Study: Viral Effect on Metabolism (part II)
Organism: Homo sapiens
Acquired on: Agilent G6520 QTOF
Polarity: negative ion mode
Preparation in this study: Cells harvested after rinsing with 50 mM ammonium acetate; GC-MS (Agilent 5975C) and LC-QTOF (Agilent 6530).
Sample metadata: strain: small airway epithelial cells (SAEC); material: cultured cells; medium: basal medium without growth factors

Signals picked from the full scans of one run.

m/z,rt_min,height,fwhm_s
446.270,7.75,1.3e3,32
250.037,7.75,1.2e3,9
265.026,7.77,1.4e3,11
459.304,7.79,1.4e3,40
377.189,7.79,1.4e3,9
475.299,7.79,1.3e3,14
289.117,7.79,1.2e3,7
145.035,7.79,1.2e3,17
347.012,7.79,1.2e3,36
275.219,7.80,1.4e3,69
608.382,7.80,1.2e3,54
125.040,7.82,1.6e3,10
489.293,7.82,1.3e3,38
434.286,7.82,1.2e3,10
388.815,7.84,1.5e3,217
255.029,7.85,2.1e3,11
391.268,7.85,1.7e3,8
265.029,7.85,1.3e3,9
443.088,7.85,1.2e3,43
372.113,7.88,1.5e3,75
352.036,7.92,1.7e3,78
194.984,7.92,1.1e3,9
365.258,7.93,1.6e3,37
145.031,7.93,1.1e3,7
195.045,7.98,1.5e3,53
145.033,7.98,1.3e3,73
287.047,7.98,1.2e3,12
326.022,7.98,1.1e3,62
318.146,8.00,1.6e3,12
487.283,8.00,1.1e3,26
161.013,8.02,2.1e3,59
250.034,8.02,1.4e3,10
273.094,8.02,1.3e3,39
369.101,8.05,1.2e3,23
272.084,8.05,1.2e3,44
419.239,8.05,1.2e3,6
271.030,8.07,2.4e3,12
214.146,8.07,1.5e3,15
480.970,8.07,1.3e3,116
474.272,8.08,1.1e3,27
